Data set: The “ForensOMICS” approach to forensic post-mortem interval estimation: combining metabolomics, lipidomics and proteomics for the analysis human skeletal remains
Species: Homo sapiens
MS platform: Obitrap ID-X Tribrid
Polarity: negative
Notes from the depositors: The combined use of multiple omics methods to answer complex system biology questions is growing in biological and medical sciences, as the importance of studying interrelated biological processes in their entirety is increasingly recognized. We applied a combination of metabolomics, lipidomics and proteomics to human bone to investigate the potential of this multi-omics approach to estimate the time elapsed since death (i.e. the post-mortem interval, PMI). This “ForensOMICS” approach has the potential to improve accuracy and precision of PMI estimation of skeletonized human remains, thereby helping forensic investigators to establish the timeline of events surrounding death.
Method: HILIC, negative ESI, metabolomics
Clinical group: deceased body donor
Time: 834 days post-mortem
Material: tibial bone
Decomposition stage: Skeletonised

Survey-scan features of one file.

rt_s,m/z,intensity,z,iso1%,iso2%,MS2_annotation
255,737.541,6.8e6,1,45,11,C40H73N4O8-
255,851.517,2.1e6,1,63,22,
255,805.527,9.6e5,1,47,13,C41H74N4NaO10-
255,776.552,5.8e5,1,51,12,
255,691.533,2.7e5,1,45,20,
256,727.512,3.1e6,1,45,37,
258,509.455,1.0e6,1,36,8,C32H61O4-
258,754.531,2.2e6,-,-,-,
260,763.556,6.5e6,1,46,12,
260,753.528,3.3e6,-,-,-,
260,755.529,1.5e6,1,37,10,
260,780.546,1.4e6,1,45,13,
260,717.549,2.6e5,1,40,14,
261,877.533,2.2e6,1,60,21,
261,802.567,5.0e5,1,50,16,
261,831.543,9.2e5,1,52,14,
268,1049.628,2.8e5,1,71,28,
273,368.081,2.0e5,1,18,-,
275,737.541,1.7e5,-,-,-,
276,581.512,5.7e5,1,40,10,C36H69O5-
278,505.330,2.8e5,1,38,8,C33H45O4-
283,382.310,1.3e6,1,30,5,
284,1053.636,3.1e5,1,66,53,
284,1079.652,2.4e5,1,94,71,
285,679.513,2.3e5,1,47,13,
289,751.556,2.1e5,1,53,11,
290,767.542,1.8e5,-,-,-,
291,777.571,3.3e5,1,54,14,
294,737.541,1.3e6,1,47,13,
294,727.512,6.5e5,1,45,39,
294,851.517,4.6e5,1,58,21,
294,461.362,2.6e5,1,28,6,
295,763.556,1.8e6,1,47,12,
295,753.527,9.2e5,1,74,46,
295,877.533,6.6e5,1,61,21,
295,780.546,3.5e5,1,48,13,
295,439.414,2.6e5,1,31,5,
295,1101.636,2.0e5,1,61,59,
295,805.527,1.9e5,1,49,14,
296,396.289,1.2e6,1,28,4,
296,831.543,2.9e5,1,51,14,
297,475.377,2.2e5,1,34,11,
299,1067.652,4.2e5,1,67,49,
299,1063.644,4.0e5,1,68,27,
299,1094.670,2.7e5,1,64,25,
299,1089.661,2.7e5,1,82,33,
299,1077.680,2.2e5,1,65,18,
299,1093.667,2.5e5,-,-,-,
300,719.484,1.8e5,1,39,13,PG 32:1; C38H73O10P [M-H]-
307,752.559,1.5e6,-,-,-,
307,865.533,9.1e5,-,-,-,
307,820.546,2.4e5,1,26,-,
307,790.566,2.0e5,-,-,-,
308,741.528,1.5e6,1,50,43,
309,751.556,2.9e6,-,-,-,
309,866.535,5.9e5,1,30,-,
309,819.543,4.5e5,-,-,-,
309,753.562,3.7e5,1,18,-,
310,465.429,1.9e5,1,41,8,
310,777.572,5.8e6,-,-,-,
310,768.546,1.8e6,-,-,-,
310,779.578,7.8e5,1,19,-,
310,770.545,4.9e5,-,-,-,
310,731.565,2.3e5,-,-,-,
312,767.543,3.0e6,-,-,-,
312,778.575,2.9e6,-,-,-,
312,891.548,1.8e6,1,60,24,
312,769.543,1.2e6,-,-,-,
312,794.562,9.9e5,1,50,15,
312,845.559,9.6e5,1,44,12,
312,816.583,4.3e5,1,50,11,
312,877.212,3.8e5,1,83,71,
312,1125.680,1.7e5,1,64,23,
312,679.513,2.5e5,1,49,14,
315,1049.719,2.5e5,1,74,30,
317,1023.703,5.1e5,1,60,21,
317,1077.660,4.8e5,1,64,29,
317,1013.674,2.7e5,1,63,54,
317,803.587,1.9e5,-,-,-,
319,719.532,5.9e5,1,40,10,SM 32:1;O2; C37H75N2O6P [M+HCOO]-
319,1063.644,2.2e5,-,-,-,
319,1081.667,1.9e5,1,81,52,
323,804.583,2.9e5,1,50,11,
324,765.572,4.1e6,1,48,13,
324,755.543,2.0e6,1,49,37,
324,879.548,1.1e6,1,64,21,
324,833.559,5.3e5,-,-,-,
325,791.587,9.2e6,1,51,14,
325,781.559,4.0e6,1,65,46,
325,905.564,2.3e6,1,61,22,
325,808.577,1.5e6,1,48,12,
325,830.598,6.0e5,1,49,14,
325,834.562,2.7e5,-,-,-,
325,835.613,1.8e5,1,56,-,
326,859.574,1.1e6,1,52,16,
326,745.581,2.7e5,1,51,14,
326,745.547,5.1e5,1,50,12,SM 34:2;O2; C39H77N2O6P [M+HCOO]-
326,622.466,3.5e5,-,-,-,C36H64NO7-
328,693.529,2.5e5,1,48,18,
330,523.277,5.0e5,1,35,6,
332,497.261,2.0e6,1,38,5,
335,817.603,2.7e5,1,57,13,
338,693.528,9.0e5,1,47,11,
338,1077.660,2.5e5,1,71,32,
338,729.505,2.3e5,1,40,38,
340,681.485,2.3e5,1,48,15,
340,567.508,2.3e5,1,35,7,
340,584.498,1.8e5,1,34,10,
342,686.474,6.4e5,1,42,10,
342,578.453,2.3e5,1,33,27,
342,588.482,3.5e5,1,40,11,C33H66NO7-
344,765.572,1.8e5,1,54,11,
347,572.429,1.8e6,1,40,9,
353,575.469,2.3e5,1,35,8,
353,733.547,4.1e5,1,43,12,SM 33:1;O2; C38H77N2O6P [M+HCOO]-
355,1081.667,1.7e5,1,65,55,
359,805.603,5.8e5,1,50,-,
359,919.580,2.5e5,1,58,32,
359,795.574,3.1e5,1,64,45,
359,779.587,2.0e5,1,40,-,
363,791.587,2.5e6,1,51,14,
363,781.559,1.3e6,1,49,38,
363,905.564,7.5e5,1,59,24,
363,859.574,3.5e5,1,53,17,
363,808.577,3.4e5,1,53,16,
365,763.560,3.7e5,1,43,-,
365,755.543,4.3e5,1,43,36,
366,765.571,8.4e5,1,49,14,
366,879.548,2.3e5,1,56,27,
366,773.531,1.9e5,1,41,16,PG 36:2; C42H79O10P [M-H]-
368,467.445,2.6e5,1,38,7,
369,951.230,4.8e5,1,94,87,
370,634.466,2.9e5,1,43,-,C37H64NO7-
370,1095.683,2.1e5,1,66,58,
373,762.571,5.0e5,1,64,-,C41H80NO11-
377,805.603,9.7e6,1,52,15,
377,795.574,4.5e6,1,55,42,
377,919.579,2.2e6,1,68,25,
377,873.590,1.2e6,1,54,14,
377,769.559,9.2e5,1,47,38,
377,844.613,6.1e5,1,59,14,
377,759.595,4.1e5,1,45,17,
377,849.628,1.7e5,1,44,-,
378,779.587,2.1e6,1,51,14,
378,822.593,1.1e6,1,55,15,
378,752.529,7.4e5,1,46,14,C42H74NO10-
378,893.564,5.0e5,1,60,26,
379,772.556,4.4e5,1,43,8,
379,847.573,2.4e5,-,-,-,
381,743.521,4.9e5,1,50,38,
381,821.535,1.9e5,1,47,19,
381,707.544,2.6e6,1,46,12,
381,753.547,5.2e5,1,45,16,
381,867.526,2.3e5,1,58,20,
381,607.455,1.7e5,1,49,9,C36H63O7-
382,770.538,2.6e5,-,-,-,
382,906.612,2.3e5,1,60,-,C47H88NO15-
384,648.493,2.9e6,1,42,9,C37H66N3O6-
384,638.464,2.5e5,1,32,33,
384,716.480,2.5e5,1,48,15,
385,630.482,1.9e5,-,-,-,
386,1173.755,4.2e5,1,75,-,
386,831.618,3.0e5,1,53,14,
386,1051.734,1.8e5,1,59,-,
386,815.550,1.4e6,1,47,13,
386,606.471,9.6e5,1,36,8,C36H64NO6-
386,883.536,5.4e5,1,48,14,
386,951.523,2.4e5,1,55,15,
386,737.535,2.0e5,1,46,45,
386,877.520,1.8e5,1,47,-,
387,747.563,1.1e7,1,46,12,
387,687.539,2.0e5,1,47,15,
389,589.445,3.7e5,1,42,10,
390,1175.771,3.2e5,1,73,29,
390,863.644,2.8e5,1,54,22,
391,819.618,2.2e7,1,52,14,
391,809.590,5.5e6,1,53,43,
391,836.608,1.5e6,1,53,15,
391,887.605,1.3e6,1,57,16,
391,858.629,9.0e5,1,54,16,
391,773.611,7.7e5,1,58,-,
391,849.546,2.1e5,-,-,-,
392,659.511,1.6e5,1,46,-,
392,933.595,2.2e6,1,71,26,
393,793.603,3.0e6,1,49,12,
393,907.580,3.8e5,1,62,24,
393,469.266,2.0e5,1,40,-,
393,861.589,2.0e5,1,43,14,
394,783.574,9.5e5,1,47,35,
395,773.577,2.4e5,1,45,13,C41H81N2O6P [M+HCOO]-
398,845.633,3.2e5,1,54,18,
402,688.489,6.5e5,1,42,11,C37H72NO8P [M-H]-
402,525.292,9.1e5,1,38,4,
405,695.501,1.8e5,1,48,-,
406,554.477,2.3e6,1,38,8,C33H64NO5-
406,544.448,1.0e6,1,36,30,
406,571.467,7.4e5,-,-,-,
406,595.539,5.8e5,1,36,10,
406,668.454,5.6e5,1,49,17,
406,709.516,3.8e5,1,53,18,
406,612.529,2.9e5,1,38,10,
406,585.511,2.5e5,1,41,32,
406,581.524,2.5e5,1,40,-,
406,622.464,1.8e5,1,42,9,
407,596.487,1.7e5,-,-,-,
408,744.560,1.9e5,1,48,-,C41H78NO10-
409,616.513,7.1e5,1,40,9,C35H70NO7-
409,606.483,3.3e5,1,37,42,
409,817.565,1.9e5,1,38,13,C41H83N2NaO10P-
409,749.578,1.1e6,1,46,11,SM 34:0;O2; C39H81N2O6P [M+HCOO]-
411,563.466,5.1e5,1,40,9,
411,517.460,3.1e5,1,35,-,
411,535.471,2.3e5,1,41,13,C34H63O4-
412,580.492,3.1e6,1,38,8,C35H66NO5-
412,570.463,1.4e6,-,-,-,
412,597.482,8.7e5,1,39,9,
412,694.469,7.8e5,1,50,15,
412,572.462,4.1e5,1,36,-,
412,648.481,2.5e5,-,-,-,C36H67NNaO7-
413,593.440,1.8e5,1,49,-,
417,1025.249,4.6e5,1,94,86,
418,608.443,2.7e5,1,41,35,
418,618.471,7.9e5,1,46,11,C37H64NO6-
418,761.578,5.3e5,1,46,-,SM 35:1;O2; C40H81N2O6P [M+HCOO]-
418,635.461,1.9e5,1,39,9,
420,851.562,5.4e5,1,55,17,
420,833.634,2.1e5,1,54,-,
425,819.619,2.2e5,1,51,15,
425,610.503,1.9e5,1,51,-,
425,644.553,2.3e5,-,-,-,
427,643.549,4.7e5,-,-,-,
427,739.534,2.3e5,1,51,12,
429,700.485,1.1e6,1,38,9,
429,622.469,8.4e5,1,38,28,
429,677.500,6.0e5,1,44,11,
429,659.399,3.9e5,-,-,-,
429,649.484,3.4e5,1,36,11,
429,641.374,2.8e5,1,48,-,
429,768.472,2.6e5,1,51,16,
429,569.334,2.4e5,1,37,15,
429,793.603,2.3e5,1,50,-,
429,544.311,1.7e5,1,37,-,
430,632.498,9.3e6,1,44,10,
430,600.518,1.9e5,-,-,-,C35H70NO6-
431,658.397,7.1e5,-,-,-,
432,450.313,7.3e5,-,-,-,
432,591.460,1.7e7,1,40,9,C36H63O6-
432,491.357,7.7e6,1,37,8,
432,659.448,7.5e5,1,44,9,
432,616.350,3.5e5,1,48,16,
432,1137.923,1.9e5,1,69,36,
433,608.451,1.1e6,1,39,9,
433,581.432,2.5e6,1,39,32,
433,630.472,2.2e5,1,43,-,
434,706.489,1.6e6,1,49,11,
434,495.476,2.4e5,1,44,7,
434,705.438,1.9e5,1,51,17,
434,489.393,5.4e5,1,38,-,
435,696.460,2.2e5,1,41,37,
436,568.492,1.3e6,1,39,8,C34H66NO5-
436,585.483,3.3e5,1,38,7,
436,682.469,2.6e5,1,57,-,
436,558.464,5.2e5,1,37,29,
437,598.503,1.1e6,1,42,-,C35H68NO6-
437,833.634,6.5e5,1,56,13,
437,607.456,4.0e5,-,-,-,C36H63O7-
437,823.606,3.6e5,1,57,39,
437,615.493,2.5e5,1,39,-,
438,588.474,6.0e5,1,36,44,
438,648.483,1.9e5,-,-,-,
439,807.619,6.3e5,-,-,-,
439,800.588,1.6e5,1,45,15,
440,797.590,2.9e5,1,51,42,
441,808.622,3.2e5,1,29,8,
444,833.441,1.6e5,1,47,12,
445,801.562,2.0e5,1,43,15,
447,775.594,2.6e6,1,47,13,C42H84N2O8P-
447,753.549,8.5e5,1,48,15,
447,843.581,4.4e5,1,43,11,C43H85N2NaO10P-
447,743.521,2.3e5,1,37,35,
447,804.573,2.0e5,1,53,18,
447,911.568,1.7e5,1,53,-,
448,847.649,9.2e5,1,56,17,
448,837.621,4.7e5,1,54,41,
449,830.589,8.3e5,1,45,15,PC 36:2; C44H84NO8P [M+HCOO]-
449,605.476,4.4e5,1,49,12,
450,519.404,2.9e5,1,37,7,
450,473.398,2.0e5,1,29,-,
451,821.635,5.7e5,-,-,-,
452,811.606,2.8e5,1,54,41,
452,822.638,2.9e5,1,27,-,
453,801.610,2.2e5,1,43,13,C43H85N2O6P [M+HCOO]-
453,837.582,1.7e5,1,48,-,
456,1099.268,3.8e5,1,106,96,
459,756.552,3.2e5,1,43,14,
460,715.607,1.9e5,1,52,15,
461,737.548,2.8e5,1,49,16,
461,640.561,2.2e5,1,47,9,
462,623.571,7.3e5,1,37,8,
462,613.542,2.7e5,1,44,35,
462,609.555,2.4e5,1,46,-,
463,576.483,2.0e5,-,-,-,
464,582.508,3.1e7,1,38,8,C35H68NO5-
464,650.495,1.6e6,1,44,12,
464,1109.989,7.9e5,1,79,55,
464,621.519,5.5e5,1,44,13,
464,1120.018,4.1e5,1,72,35,
464,536.502,2.6e5,1,40,-,
465,572.480,8.6e6,1,38,34,
465,599.498,3.8e6,1,37,-,
465,696.485,3.0e6,1,56,17,
465,676.516,1.9e5,1,40,15,C38H71NNaO7-
465,618.427,1.7e5,1,39,-,
466,777.610,3.0e5,1,51,17,SM 36:0;O2; C41H85N2O6P [M+HCOO]-
466,644.545,2.2e5,1,37,-,C37H74NO7-
470,608.523,1.6e6,1,37,8,C37H70NO5-
470,598.495,8.3e5,-,-,-,
470,625.514,4.3e5,1,38,-,
470,722.501,2.8e5,1,54,18,
472,563.502,1.6e6,1,37,9,C36H67O4-
472,537.487,5.4e5,1,36,9,C34H65O4-
472,628.549,2.2e5,1,43,11,C37H74NO6-
472,631.489,1.8e5,-,-,-,
473,609.507,3.5e5,1,41,12,
473,649.586,2.0e5,1,49,12,
480,671.581,2.7e5,1,47,10,
481,757.536,6.5e5,1,49,37,
481,596.523,2.1e5,1,42,-,
481,767.565,2.2e6,1,49,14,
481,784.555,2.0e5,1,50,21,
482,584.523,2.1e6,1,38,8,
483,574.495,9.8e5,1,40,31,
483,601.514,4.3e5,1,36,8,
483,698.500,3.3e5,1,45,12,
483,844.603,3.0e5,1,40,14,PC 37:2; C45H86NO8P [M+HCOO]-
483,818.588,2.0e5,1,49,20,PC 35:1; C43H84NO8P [M+HCOO]-
483,581.524,2.8e5,1,34,-,
485,628.549,1.7e5,1,47,-,C37H74NO6-
489,1173.285,3.0e5,1,116,-,
489,596.523,1.2e6,1,40,8,C36H70NO5-
489,586.494,6.9e5,1,39,27,
489,481.329,3.5e5,1,37,-,
489,613.513,3.1e5,1,36,6,
489,710.500,2.1e5,1,59,21,
491,831.652,1.8e5,1,55,-,
492,584.523,2.5e5,1,38,-,
493,523.507,1.7e5,1,38,-,
498,803.625,1.0e6,1,52,-,SM 38:1;O2; C43H87N2O6P [M+HCOO]-
498,473.398,7.1e5,1,35,6,C31H53O3-
498,871.612,1.7e5,1,53,-,C45H89N2NaO10P-
500,855.656,1.4e6,1,56,16,C48H92N2O8P-
500,923.643,2.5e5,1,57,17,
502,730.436,4.6e5,1,54,-,
503,829.641,9.0e5,1,51,13,SM 40:2;O2; C45H89N2O6P [M+HCOO]-
506,743.638,2.7e5,1,51,15,
507,559.344,2.7e5,-,-,-,
511,651.602,1.7e5,1,38,8,
513,674.462,2.1e5,1,49,16,
514,610.539,7.8e6,1,41,9,C37H72NO5-
514,600.510,3.8e6,1,38,33,
514,627.529,1.4e6,1,47,9,
514,724.516,8.3e5,1,59,18,
514,678.526,4.8e5,1,38,9,C38H73NNaO7-
514,649.550,2.1e5,1,36,13,
515,858.619,1.1e6,1,54,15,PC 38:2; C46H88NO8P [M+HCOO]-
515,672.576,2.6e5,1,42,13,C39H78NO7-
515,926.606,1.8e5,1,53,20,C48H90NNaO12P-
516,759.632,2.4e5,1,44,13,
516,743.580,5.6e5,1,55,14,
518,843.656,2.8e5,1,56,18,SM 41:2;O2; C46H91N2O6P [M+HCOO]-
519,636.554,5.7e5,1,46,12,C39H74NO5-
519,626.526,3.2e5,-,-,-,
521,817.641,3.0e5,1,60,13,SM 39:1;O2; C44H89N2O6P [M+HCOO]-
522,876.674,4.0e5,-,-,-,C48H94NO12-
523,716.602,8.3e5,1,47,13,
523,706.573,5.4e5,1,51,32,
524,689.584,2.2e5,1,43,26,
525,699.612,7.0e5,1,44,11,
528,708.612,2.0e5,1,43,12,
529,612.554,5.7e5,1,45,10,
530,602.526,3.1e5,1,39,31,
532,609.555,4.1e5,1,37,9,
532,1016.721,3.9e5,1,67,25,C55H102NO15-
532,599.526,1.9e5,1,38,34,
533,656.581,1.7e5,1,43,9,C39H78NO6-
535,990.705,3.0e5,1,63,22,
536,890.690,2.7e5,1,56,19,C49H96NO12-
536,624.555,2.7e5,1,47,-,C38H74NO5-
536,668.581,2.5e5,1,44,12,C40H78NO6-
536,707.549,2.4e5,1,50,-,
536,614.526,1.9e5,1,36,28,
536,658.552,1.7e5,1,39,43,
538,857.672,4.7e6,1,53,15,C48H94N2O8P-
538,925.659,7.7e5,1,62,19,
538,772.483,4.2e5,1,61,29,
538,993.645,3.1e5,1,50,17,
538,683.420,3.0e5,1,65,-,
541,899.643,5.7e5,1,56,16,
542,831.656,3.2e6,1,52,15,
542,988.745,2.7e5,1,59,23,
